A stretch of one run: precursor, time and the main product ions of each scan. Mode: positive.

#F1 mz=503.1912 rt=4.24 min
# mass Abundance
105.027 5
149.057 100
150.060 8
193.084 24
293.100 13
337.128 13
338.128 4
501.313 5

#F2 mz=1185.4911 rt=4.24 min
# mass Abundance
233.120 1
369.230 1
563.310 1
623.337 1
677.403 1
684.340 1
704.221 1
765.357 1
785.968 1
819.423 1
825.370 1
885.395 1
886.378 1
945.415 1
1005.435 3
1006.427 2
1007.436 1
1025.845 1
1065.391 1
1065.451 4
1066.453 2
1125.351 1
1125.474 6
1126.485 2
1127.472 2
1160.198 1
1181.530 1
1182.537 2
1185.491 100

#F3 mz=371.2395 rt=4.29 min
# mass Abundance
81.063 1
108.048 1
109.097 1
119.077 1
121.097 1
135.111 1
136.117 1
140.993 1
145.082 1
147.113 1
149.056 2
151.055 1
159.114 1
161.127 2
162.107 1
163.108 1
177.114 1
179.138 8
180.144 2
181.118 1
198.073 1
227.101 1
229.143 1
245.142 1
247.083 1
259.201 1
275.213 1
277.218 9
278.215 1
280.239 1
293.211 3
320.128 1
351.252 11
352.258 3
369.258 2
371.240 100

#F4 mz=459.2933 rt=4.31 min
# mass Abundance
144.066 1
149.131 1
194.129 2
195.122 1
207.168 1
208.134 1
211.093 1
220.126 1
227.199 3
228.199 1
235.130 1
243.108 1
244.128 1
258.136 1
261.144 1
274.168 1
275.025 1
281.249 1
285.199 1
293.218 1
327.200 1
331.717 2
341.692 1
345.187 1
366.285 1
389.183 2
405.157 2
409.984 1
423.293 1
429.243 1
439.304 1
441.258 1
456.200 1
457.269 3
457.302 6
459.294 100

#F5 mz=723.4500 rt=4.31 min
# mass Abundance
89.055 5
133.082 5
166.087 1
177.110 2
183.172 1
188.102 1
210.108 1
219.132 1
227.123 1
227.197 18
228.204 4
229.206 1
243.121 1
282.276 1
293.205 1
300.291 2
351.183 2
397.216 1
407.131 1
409.255 2
419.221 1
437.236 2
441.165 1
475.791 1
481.258 1
515.271 1
523.260 1
621.324 1
631.042 1
639.366 1
714.433 1
719.348 1
720.403 2
721.418 11
721.922 6
723.450 100

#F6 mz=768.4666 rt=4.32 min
# mass Abundance
89.055 4
95.080 2
133.082 7
177.111 4
221.138 2
227.124 2
227.200 33
228.205 5
244.126 2
287.144 2
300.292 5
309.186 1
315.264 2
331.166 1
333.105 1
346.221 1
418.244 1
553.312 1
561.326 1
591.361 1
609.318 1
610.002 1
724.435 2
724.925 2
733.400 2
743.421 2
753.497 1
757.466 1
757.974 2
765.439 16
765.946 15
766.027 2
766.438 11
766.558 2
766.947 4
768.460 100

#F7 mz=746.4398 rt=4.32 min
# mass Abundance
89.053 5
133.083 8
134.085 2
177.112 4
187.111 2
189.102 1
195.126 3
217.109 2
221.132 2
227.121 2
227.200 41
228.202 6
231.137 1
239.152 1
265.168 1
271.220 2
331.179 3
337.105 1
359.282 1
399.245 2
415.213 2
429.249 2
481.264 1
507.283 2
525.303 1
713.929 2
735.442 1
735.949 2
742.433 1
743.341 5
743.422 13
743.928 13
744.338 2
744.435 7
746.435 100

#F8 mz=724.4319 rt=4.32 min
# mass Abundance
89.055 2
133.082 5
155.066 2
177.109 3
183.174 3
195.130 1
221.139 2
227.197 27
228.203 4
243.121 1
287.138 2
300.290 2
375.204 3
401.207 1
415.268 1
436.714 1
443.291 1
479.267 1
481.263 1
563.445 1
570.350 1
707.421 2
708.436 1
709.355 2
713.426 1
714.942 1
720.426 2
721.415 13
721.744 1
721.917 12
722.415 11
722.929 4
724.429 100

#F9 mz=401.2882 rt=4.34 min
# mass Abundance
149.055 1
225.113 1
230.155 1
282.275 1
289.084 1
345.144 3
399.176 1
399.219 1
399.237 1
401.287 100

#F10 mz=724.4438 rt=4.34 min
# mass Abundance
89.050 14
111.041 6
121.061 6
133.080 14
137.057 5
164.108 5
177.108 23
227.199 100
228.202 14
229.200 6
239.150 6
283.175 9
327.198 6
337.097 4
338.106 5
351.121 8
371.229 9
375.209 8
401.202 8
407.204 5
409.120 11
409.185 5
410.127 7
419.235 5
515.253 4
523.274 5
691.919 5
707.435 6
713.441 5
714.433 8
721.410 53
721.467 13
721.909 33
722.416 33
722.940 10

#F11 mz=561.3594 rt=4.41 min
# mass Abundance
89.055 1
102.061 1
133.080 1
149.058 1
155.101 1
165.092 1
177.116 1
199.126 1
221.135 1
233.154 1
235.129 1
255.227 1
261.108 1
304.210 1
310.175 1
317.162 1
321.201 1
321.738 1
336.191 1
345.202 1
347.219 1
361.191 1
361.235 1
397.221 1
417.219 1
419.239 1
421.255 1
429.281 1
435.240 1
503.294 1
558.342 1
559.277 4
559.325 5
559.684 1
559.828 1
561.359 100

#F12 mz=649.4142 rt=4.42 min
# mass Abundance
337.107 14
337.237 1
338.109 3
345.184 1
449.237 1
647.344 2
647.412 1
649.414 100

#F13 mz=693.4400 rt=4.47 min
# mass Abundance
493.263 1
693.440 100

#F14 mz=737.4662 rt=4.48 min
# mass Abundance
737.465 100

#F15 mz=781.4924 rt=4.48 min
# mass Abundance
365.138 2
441.124 1
777.533 1
781.492 100

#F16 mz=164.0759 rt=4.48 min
# mass Abundance
105.028 100
106.032 13
164.076 42

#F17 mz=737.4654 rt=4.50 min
# mass Abundance
735.468 1
737.465 100

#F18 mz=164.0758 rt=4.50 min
# mass Abundance
105.028 100
106.031 13
164.076 36

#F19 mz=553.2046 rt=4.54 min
# mass Abundance
79.047 1
89.053 3
102.064 2
107.080 1
124.076 2
133.082 5
149.057 4
165.090 1
166.089 1
169.109 1
177.110 3
188.102 2
193.085 1
199.124 1
210.119 1
221.139 2
227.122 1
227.201 2
255.226 2
293.214 2
309.276 2
333.092 3
383.204 1
385.112 1
388.303 6
389.303 2
431.169 3
432.165 2
537.340 2
539.375 1
550.325 3
550.392 1
550.822 2
551.321 15
551.655 8
553.205 100

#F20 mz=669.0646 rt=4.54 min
# mass Abundance
85.096 2
89.054 11
133.082 15
144.072 6
146.090 2
165.088 3
166.087 7
177.110 12
188.103 5
210.113 5
221.137 4
227.200 7
232.129 4
243.154 3
247.204 2
248.210 2
254.143 3
291.231 4
311.199 2
327.248 3
335.255 2
355.217 2
451.234 2
495.257 5
646.727 2
647.057 2
647.388 2
661.402 3
666.432 2
666.726 8
667.061 15
667.287 2
667.400 16
669.061 100

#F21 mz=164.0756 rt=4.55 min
# mass Abundance
105.028 100
106.031 9
164.076 38

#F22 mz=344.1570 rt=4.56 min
# mass Abundance
105.028 13
163.072 100
164.076 11

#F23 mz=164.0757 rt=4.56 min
# mass Abundance
105.028 100
106.032 11
164.076 41

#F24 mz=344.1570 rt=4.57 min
# mass Abundance
105.028 14
163.072 100
164.076 12

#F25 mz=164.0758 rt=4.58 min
# mass Abundance
105.028 100
106.032 10
164.076 43

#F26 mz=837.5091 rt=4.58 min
# mass Abundance
87.037 2
89.054 4
117.086 1
131.067 2
133.082 9
144.073 1
146.089 1
155.094 1
165.086 1
166.088 2
175.095 2
177.109 6
188.100 2
199.124 2
210.113 1
221.136 4
232.127 1
243.152 1
247.205 3
265.163 2
287.177 1
289.189 1
291.233 4
292.236 1
335.259 2
355.225 1
451.232 1
495.256 1
804.500 4
804.995 5
805.499 3
805.997 1
834.490 3
835.022 12
835.519 15
837.500 100

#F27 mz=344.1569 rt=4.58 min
# mass Abundance
105.028 14
163.073 100
164.076 11

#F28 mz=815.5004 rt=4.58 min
# mass Abundance
87.037 11
89.054 42
124.077 12
131.067 16
133.082 100
144.074 11
155.096 9
165.088 9
166.089 10
175.093 10
177.110 68
188.101 11
199.123 11
210.115 9
219.118 10
221.137 32
227.200 12
243.151 17
247.205 29
265.164 18
273.221 8
291.232 47
292.234 9
309.193 11
311.201 9
335.261 13
407.201 9
451.231 9
782.482 30
782.985 28
783.487 19
783.987 12
805.000 10
812.480 37
813.006 97
813.507 91

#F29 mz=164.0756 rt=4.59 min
# mass Abundance
105.028 100
106.032 12
164.076 40

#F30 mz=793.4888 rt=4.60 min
# mass Abundance
87.038 14
89.054 31
121.061 7
127.144 6
131.065 9
133.082 76
134.087 6
144.073 9
155.096 9
165.088 8
166.090 9
175.094 14
177.110 50
188.101 10
199.123 16
210.117 7
221.136 26
232.130 8
243.151 15
247.204 15
265.165 11
273.220 7
291.230 31
292.235 11
309.190 8
335.260 10
407.206 6
451.227 7
495.256 7
760.474 24
760.969 26
761.478 12
761.976 9
790.466 27
790.992 59
791.485 100

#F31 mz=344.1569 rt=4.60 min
# mass Abundance
105.028 13
163.072 100
164.076 12

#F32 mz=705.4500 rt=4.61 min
# mass Abundance
133.082 5
177.110 4
365.136 100
366.139 19

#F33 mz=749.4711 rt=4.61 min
# mass Abundance
85.095 7
87.038 18
89.053 41
117.086 8
121.061 9
124.076 11
127.144 8
131.065 13
133.082 85
146.091 7
155.097 16
165.088 16
166.088 8
175.093 14
177.110 65
188.102 8
199.122 23
210.116 7
221.138 41
243.150 18
247.205 22
265.165 25
273.219 6
287.178 6
291.231 42
292.235 8
309.188 9
335.259 15
451.230 7
716.443 16
716.947 22
717.443 10
746.440 29
746.965 53
747.456 100
747.970 23

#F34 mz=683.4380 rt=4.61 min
# mass Abundance
80.049 6
85.096 10
87.038 17
89.053 44
102.063 7
117.085 6
121.060 14
124.077 11
127.144 8
131.066 11
133.082 100
146.090 13
147.076 7
155.096 27
165.087 19
166.089 6
168.104 7
175.094 14
177.110 83
199.123 36
209.116 8
219.121 7
221.137 52
227.199 19
243.150 22
247.206 25
265.164 32
287.181 8
291.231 43
292.234 9
309.189 9
335.259 10
620.370 7
680.398 21
680.925 24
681.425 24

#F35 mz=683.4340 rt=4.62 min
# mass Abundance
85.095 11
87.038 16
89.054 57
117.086 9
121.060 12
124.077 10
127.144 11
131.066 13
133.082 95
146.090 12
155.096 29
165.089 21
166.089 10
175.095 17
177.110 100
199.124 43
209.117 11
221.136 73
227.200 12
243.151 47
247.205 20
265.163 38
287.179 10
291.231 45
292.235 9
309.191 10
335.256 12
620.369 11
620.874 8
650.404 18
650.905 12
672.417 9
680.401 27
680.927 61
681.430 39
681.933 19

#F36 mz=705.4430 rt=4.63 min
# mass Abundance
87.038 4
89.054 12
121.061 4
131.065 3
133.082 24
155.096 4
165.088 4
175.094 3
177.109 17
199.124 7
221.137 10
243.151 7
247.204 6
265.164 7
291.231 12
335.258 4
365.136 100
366.139 19
672.416 4
672.920 4
702.412 7
702.935 13
703.430 18

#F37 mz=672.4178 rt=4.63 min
# mass Abundance
85.095 15
87.038 11
89.054 65
131.066 12
133.082 100
144.074 29
165.089 14
166.087 29
175.095 13
177.109 58
188.102 40
191.103 11
210.116 33
221.136 21
232.129 31
247.204 34
254.141 32
265.165 12
276.154 19
289.189 13
291.231 55
292.236 11
311.202 28
333.214 21
335.259 12
355.228 25
363.175 12
377.242 11
407.203 32
451.229 36
495.260 20
609.347 18
669.387 18
669.887 13
670.440 11
672.415 58

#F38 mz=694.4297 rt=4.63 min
# mass Abundance
85.095 14
87.039 11
89.054 56
121.059 11
127.143 14
131.067 13
133.082 100
144.074 21
166.088 37
175.094 10
177.110 60
188.101 32
210.115 21
221.136 27
232.129 33
243.149 10
247.205 27
254.143 21
276.156 18
289.189 15
291.231 61
292.236 12
298.167 13
311.203 22
333.213 28
335.258 14
355.227 15
377.243 15
407.206 21
451.229 33
495.258 22
631.361 11
631.863 15
691.397 32
691.897 25
694.431 51

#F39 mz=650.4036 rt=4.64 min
# mass Abundance
85.095 24
89.054 60
121.060 18
133.082 100
144.075 28
165.087 21
166.088 49
175.094 17
177.109 59
188.101 53
210.115 47
221.136 27
232.128 44
247.205 36
254.141 34
265.164 15
276.154 24
289.190 14
291.230 51
298.168 15
311.201 30
311.705 14
333.217 31
333.718 15
335.256 15
355.229 24
377.240 15
407.205 25
451.230 37
495.256 15
587.334 20
587.835 15
647.374 31
647.871 16
648.430 14
650.405 54

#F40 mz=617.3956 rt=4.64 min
# mass Abundance
85.095 12
87.038 16
89.053 50
102.062 7
117.087 6
121.061 19
124.077 13
127.144 12
131.068 10
133.082 100
146.090 9
147.079 7
155.097 27
165.088 16
166.088 9
175.094 11
177.110 66
188.100 6
199.123 31
209.115 9
210.117 7
221.137 43
243.151 31
247.205 22
265.163 18
287.177 7
291.231 35
292.235 7
309.192 6
335.258 11
554.331 6
584.366 9
606.380 8
614.362 31
614.888 32
615.389 27

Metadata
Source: Homo sapiens
MS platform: maXis
Study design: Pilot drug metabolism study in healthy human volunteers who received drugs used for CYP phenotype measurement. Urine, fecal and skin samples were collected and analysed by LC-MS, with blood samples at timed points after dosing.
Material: skin
Clinical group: healthy
Dataset: DrugMetabolism
